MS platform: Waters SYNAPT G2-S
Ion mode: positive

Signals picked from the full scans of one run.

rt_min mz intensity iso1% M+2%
2.14 267.121 1.9e3 - -
2.14 238.145 1.8e3 - -
2.14 209.154 1.6e3 - -
2.14 265.106 1.4e3 - -
2.14 189.091 1.2e3 - -
2.14 207.066 7.4e2 - -
2.14 333.141 5.3e2 - -
2.14 194.118 4.5e2 - -
2.16 225.160 4.1e3 - -
2.16 332.208 3.4e3 - -
2.16 309.132 1.2e3 - -
2.16 267.159 8.4e2 - -
2.16 209.080 5.3e2 - -
2.16 265.144 3.7e2 - -
2.19 147.045 5.7e3 - -
2.19 170.097 3.6e3 - -
2.19 147.081 2.0e3 - -
2.19 171.102 1.0e3 - -
2.19 139.075 9.4e2 - -
2.19 287.055 8.0e2 - -
2.19 159.117 6.2e2 - -
2.19 205.123 6.2e2 - -
2.19 232.061 6.1e2 - -
2.19 221.118 5.6e2 - -
2.19 195.066 4.8e2 - -
2.19 138.964 4.6e2 - -
2.19 366.152 4.4e2 - -
2.20 165.128 9.7e2 - -
2.20 259.094 7.9e2 - -
2.20 401.180 6.3e2 - -
2.22 252.121 6.5e3 - -
2.22 192.102 4.8e3 - -
2.22 222.131 4.7e3 24 -
2.22 198.113 4.4e3 - -
2.22 279.134 4.2e3 - -
2.22 165.091 3.4e3 - -
2.22 244.076 3.1e3 - -
2.22 380.171 2.8e3 - -
2.22 134.097 2.4e3 - -
2.22 355.174 2.2e3 - -
2.22 238.144 2.0e3 - -
2.22 316.122 1.9e3 - -
2.22 258.092 1.5e3 - -
2.22 273.076 1.4e3 - -
2.22 198.071 1.1e3 - -
2.22 387.126 1.0e3 - -
2.22 155.107 9.9e2 - -
2.22 209.129 7.7e2 - -
2.22 201.126 5.4e2 - -
2.22 143.040 5.2e2 - -
2.22 131.004 4.3e2 - -
2.24 160.076 4.0e3 - -
2.24 592.298 3.9e3 36 -
2.24 251.126 1.5e3 - -
2.24 175.112 1.4e3 - -
2.24 207.101 1.1e3 - -
2.24 371.131 1.1e3 - -
2.24 181.050 1.0e3 - -
2.25 297.168 3.6e3 - -
2.25 223.095 3.5e3 - -
2.25 307.116 2.5e3 - -
2.25 193.123 2.2e3 - -
2.25 133.102 2.1e3 - -
2.25 328.212 1.8e3 - -
2.25 211.134 1.3e3 - -
2.25 281.193 1.1e3 - -
2.25 183.102 8.4e2 - -
2.25 194.954 5.1e2 - -
2.25 125.097 4.8e2 - -
2.27 373.148 2.3e3 - -
2.27 250.144 1.7e3 - -
2.27 263.089 9.9e2 - -
2.27 1083.244 4.5e2 - -
2.27 254.139 4.4e2 - -
2.27 159.081 3.5e2 - -
2.29 360.148 3.4e3 - -
2.29 184.097 2.8e3 - -
2.29 118.066 1.8e3 - -
2.29 463.255 1.6e3 37 -
2.29 342.137 1.5e3 - -
2.29 267.138 8.9e2 - -
2.29 279.169 8.2e2 - -
2.29 189.113 5.6e2 - -
2.29 338.088 4.9e2 - -
2.29 247.133 4.0e2 - -
2.31 267.080 5.9e3 - -
2.31 344.208 2.6e3 - -
2.31 351.138 2.0e3 - -
2.31 285.076 1.3e3 - -
2.31 306.132 1.3e3 - -
2.31 153.090 1.1e3 - -
2.31 280.116 1.0e3 - -
2.31 274.108 6.9e2 - -
2.31 685.857 4.7e2 - -
2.31 176.956 4.5e2 - -
2.32 239.126 5.0e3 - -
2.32 269.173 3.1e3 - -
2.32 256.079 2.6e3 - -
2.32 103.055 1.8e3 - -
2.32 249.111 1.7e3 - -
2.32 282.132 1.5e3 - -
2.32 181.122 1.3e3 - -
2.32 159.092 1.3e3 - -
2.32 305.101 9.4e2 - -
2.32 145.030 8.2e2 - -
2.32 295.153 6.5e2 - -
2.32 193.159 5.3e2 - -
2.34 174.092 6.8e3 - -
2.34 327.203 3.6e3 - -
2.34 167.071 1.3e3 - -
2.36 123.045 6.2e3 - -
2.36 447.092 4.9e3 - -
2.36 351.018 4.4e3 - -
2.36 121.065 2.6e3 - -
2.36 162.091 1.7e3 - -
2.36 135.045 1.4e3 - -
2.36 107.050 1.2e3 - -
2.36 239.071 5.7e2 - -
2.36 975.196 3.9e2 - -
2.37 211.131 2.6e3 - -
2.37 252.062 2.4e3 - -
2.37 239.147 8.8e2 - -
2.37 162.056 8.0e2 - -
2.37 417.152 5.6e2 - -
2.39 255.066 4.0e3 - -
2.39 326.197 3.5e3 - -
2.39 369.152 1.9e3 - -
2.39 275.101 1.6e3 - -
2.39 293.149 1.3e3 - -
2.39 348.185 9.8e2 - -
2.41 266.136 6.8e3 - -
2.41 212.087 4.4e3 - -
2.41 111.081 4.2e3 - -
2.41 269.108 3.2e3 - -
2.41 180.139 3.0e3 - -
2.41 256.076 2.9e3 - -
2.41 193.124 2.4e3 - -
2.41 151.112 1.8e3 - -
2.41 337.159 1.4e3 - -
2.41 271.103 1.4e3 - -
2.41 339.185 1.4e3 - -
2.41 424.162 8.3e2 - -
2.41 246.111 8.1e2 - -
2.41 325.162 6.5e2 - -
2.43 175.149 2.3e3 - -
2.43 207.065 2.1e3 - -
2.43 425.178 1.8e3 - -
2.43 297.168 1.6e3 - -
2.43 407.088 1.4e3 - -
2.43 233.154 1.2e3 - -
2.43 175.039 7.2e2 - -
2.45 469.074 6.3e3 - -
2.45 243.065 1.8e3 - -
2.45 304.123 1.1e3 - -
2.45 427.193 8.8e2 - -
2.45 177.128 8.5e2 - -
2.45 135.117 7.2e2 - -
2.45 313.030 5.7e2 - -
2.45 159.118 4.0e2 - -
2.45 247.096 3.7e2 - -
2.47 301.071 6.6e3 - -
2.47 264.121 4.1e3 18 -
2.47 224.128 3.2e3 - -
2.47 239.126 1.5e3 - -
2.47 248.147 4.4e2 - -
2.47 427.156 3.9e2 - -
2.49 426.176 2.9e3 - -
2.49 127.112 2.9e3 - -
2.49 109.102 2.8e3 - -
2.49 120.081 8.9e2 - -
2.49 311.182 7.4e2 - -
2.49 387.123 5.4e2 - -
2.51 178.087 2.9e3 - -
2.51 150.092 2.2e3 - -
2.51 369.153 2.1e3 - -
2.51 132.081 1.5e3 - -
2.51 294.056 1.5e3 22 -
2.51 241.105 1.4e3 - -
2.51 385.147 1.3e3 - -
2.51 355.173 1.3e3 - -
2.51 408.164 1.0e3 - -
2.51 224.092 8.5e2 - -
2.52 182.129 2.8e3 - -
2.52 181.086 1.6e3 - -
2.52 225.070 6.6e2 - -
2.52 246.074 6.0e2 - -
2.52 263.088 5.7e2 - -
2.52 221.117 4.5e2 - -
2.52 175.112 4.4e2 - -
2.52 179.069 3.6e2 - -
2.54 200.086 5.6e3 - -
2.54 234.149 4.3e3 - -
2.54 285.076 4.2e3 - -
2.54 533.130 4.2e3 - -
2.54 216.081 2.8e3 - -
2.54 257.108 2.4e3 - -
2.54 244.077 2.2e3 - -
2.54 328.188 1.8e3 - -
2.54 259.103 1.7e3 - -
2.54 313.160 1.7e3 - -
2.54 223.096 1.2e3 - -
2.54 325.176 7.9e2 - -
2.54 328.173 6.5e2 - -
2.54 155.107 6.3e2 - -
2.54 173.095 6.0e2 - -
2.54 328.211 4.7e2 - -
2.54 249.150 4.3e2 - -
2.56 212.129 4.4e3 - -
2.56 236.147 4.1e3 - -
2.56 373.147 3.9e3 - -
2.56 470.140 3.4e3 - -
2.56 148.040 2.7e3 - -
2.56 258.104 2.1e3 - -
2.56 107.050 1.2e3 - -
2.56 166.123 1.0e3 - -
2.56 123.044 8.6e2 - -
2.56 357.174 8.1e2 - -
2.56 245.080 6.7e2 - -
2.56 149.060 4.0e2 - -
2.57 301.071 2.4e3 - -
2.57 242.139 1.9e3 - -
2.57 192.102 9.8e2 - -
2.57 227.071 8.6e2 - -
2.57 231.102 6.8e2 - -
2.59 277.048 6.0e3 16 -
2.59 343.186 1.6e3 - -
2.59 151.040 1.5e3 - -
2.59 339.018 9.8e2 - -
2.59 199.076 7.4e2 - -
2.59 354.989 6.9e2 - -
2.59 357.005 6.2e2 - -
2.59 372.969 4.8e2 - -
2.59 240.160 4.6e2 - -
2.61 343.040 6.2e3 20 -
2.61 226.144 4.3e3 - -
2.61 371.034 3.5e3 23 -
2.61 261.074 1.5e3 - -
2.61 315.046 1.4e3 - -
2.61 191.070 1.3e3 - -
2.61 413.995 1.2e3 - -
2.61 180.139 1.0e3 - -
2.61 357.065 7.6e2 - -
2.61 372.239 6.2e2 - -
2.63 351.017 2.1e3 - -
2.63 186.091 1.7e3 - -
2.63 173.081 5.8e2 - -
2.64 233.093 3.1e3 - -
2.64 337.038 1.7e3 - -
2.64 130.050 8.8e2 - -
2.64 217.106 5.9e2 - -
2.64 363.218 4.4e2 - -
2.64 239.089 4.1e2 - -
2.66 188.071 4.3e3 - -
2.66 371.131 2.9e3 - -
2.66 130.066 2.5e3 - -
2.66 118.066 2.2e3 - -
2.66 146.060 1.9e3 - -
2.66 207.066 1.7e3 - -
2.66 410.181 1.7e3 - -
2.66 453.174 1.2e3 - -
2.66 251.127 9.8e2 - -
2.66 144.081 8.9e2 - -
2.66 181.050 8.6e2 - -
2.66 275.091 6.2e2 - -
2.66 229.122 5.0e2 - -
2.68 242.139 6.0e3 16 -
2.68 197.129 5.4e3 - -
2.68 266.137 4.5e3 - -
2.68 244.155 2.8e3 - -
2.68 447.092 2.5e3 - -
2.68 174.092 2.4e3 - -
2.68 123.117 2.2e3 - -
2.68 167.107 1.7e3 - -
2.68 297.167 1.5e3 - -
2.68 169.123 1.5e3 - -
2.68 151.112 1.3e3 - -
2.68 235.134 1.3e3 - -
2.68 196.134 9.7e2 - -
2.68 284.108 9.6e2 - -
2.68 280.095 7.7e2 - -
2.68 341.025 6.6e2 - -
2.68 307.115 5.4e2 - -
2.68 293.042 4.5e2 - -
2.68 221.154 4.3e2 - -
2.68 208.982 3.5e2 - -
2.69 226.144 5.0e3 - -
2.69 287.054 1.7e3 - -
2.69 175.149 1.5e3 - -
2.69 248.147 1.3e3 - -
2.69 285.116 1.0e3 - -
2.69 257.081 1.0e3 - -
2.69 312.104 5.2e2 - -
2.72 285.077 6.2e3 22 -
2.72 445.077 3.5e3 - -
2.72 173.133 2.7e3 - -
2.72 273.167 1.6e3 - -
2.72 166.959 1.6e3 - -
2.72 153.091 1.3e3 - -
2.72 177.055 1.2e3 - -
2.72 191.144 1.0e3 - -
2.72 145.030 9.8e2 - -
2.72 279.121 9.1e2 - -
2.72 138.964 7.6e2 - -
2.72 345.054 6.8e2 - -
2.72 311.184 5.7e2 - -
2.72 143.085 4.9e2 - -
2.72 123.044 4.6e2 - -
2.72 190.944 4.0e2 - -
2.74 287.147 2.7e3 - -
2.74 413.178 6.7e2 - -
2.74 267.952 5.8e2 - -
2.76 162.092 4.8e3 - -
2.76 269.137 3.2e3 - -
2.76 532.645 1.9e3 94 -
2.76 223.132 1.1e3 - -
2.76 176.072 4.8e2 - -
2.76 249.186 3.8e2 - -
2.78 191.118 6.4e3 8 -
2.78 463.086 4.2e3 18 -
2.78 174.058 3.8e3 - -
2.78 310.102 2.0e3 - -
2.78 798.464 1.6e3 - -
2.78 186.092 1.5e3 - -
2.78 202.054 9.3e2 - -
2.78 325.199 9.2e2 - -
2.79 234.071 6.0e3 - -
2.79 250.066 5.8e3 - -
2.79 214.105 5.7e3 14 -
2.79 246.044 5.3e3 - -
2.79 206.076 4.6e3 - -
2.79 278.061 3.7e3 - -
2.79 252.062 2.5e3 - -
2.79 287.056 1.8e3 - -
2.79 385.146 1.4e3 - -
2.79 190.087 1.1e3 - -
2.79 224.086 1.0e3 - -
2.79 397.221 9.5e2 - -
2.79 485.070 7.0e2 - -
2.79 667.295 6.3e2 - -
2.79 193.086 5.9e2 - -
2.79 130.067 5.3e2 - -
2.79 337.165 4.3e2 - -
2.79 277.144 3.9e2 - -
2.81 267.137 7.4e3 20 -
2.81 252.160 6.3e3 15 -
2.81 501.173 2.2e3 - -
2.81 107.050 1.5e3 - -
2.81 159.081 1.2e3 - -
2.81 387.162 8.5e2 - -
2.81 234.150 7.7e2 - -
2.81 291.120 6.3e2 - -
2.81 221.117 5.7e2 - -
2.81 333.149 4.5e2 - -
2.81 185.118 3.5e2 - -
2.83 175.149 4.1e3 - -
2.83 287.092 1.3e3 - -
2.83 147.081 7.8e2 - -
2.83 229.142 6.6e2 - -
2.83 218.977 4.4e2 - -
2.83 355.134 3.9e2 - -
2.83 397.148 3.9e2 - -
2.83 123.117 3.9e2 - -
2.84 346.223 4.9e3 15 -
2.84 189.128 1.2e3 - -
2.84 171.120 1.0e3 - -
2.84 239.127 1.0e3 - -
2.84 295.153 9.4e2 - -
2.84 267.952 6.7e2 - -
2.84 195.102 5.8e2 - -
2.84 121.020 5.4e2 - -
2.84 309.131 4.4e2 - -
2.86 103.009 1.4e3 - -
2.86 191.107 1.2e3 - -
2.86 306.131 1.1e3 - -
2.86 396.168 8.9e2 - -
2.86 331.174 8.4e2 - -
2.86 207.986 7.9e2 - -
2.86 177.128 6.3e2 - -
2.86 194.117 4.2e2 - -
2.88 213.185 3.1e3 - -
2.88 214.086 2.3e3 - -
2.88 371.168 2.1e3 - -
2.88 473.208 1.5e3 - -
2.88 133.102 1.3e3 - -
2.88 175.112 9.6e2 - -
2.88 295.188 8.6e2 - -
2.88 283.151 3.5e2 - -
2.88 209.079 3.5e2 - -
2.90 275.092 6.2e3 - -
2.90 349.138 4.2e3 - -
2.90 149.060 4.0e3 - -
2.90 473.105 2.7e3 - -
2.90 331.126 2.4e3 - -
2.90 277.119 2.1e3 - -
2.90 121.065 1.7e3 - -
2.90 257.060 1.7e3 - -
2.90 134.097 1.4e3 - -
2.90 181.050 1.4e3 - -
2.90 179.107 1.3e3 - -
2.90 197.118 1.2e3 - -
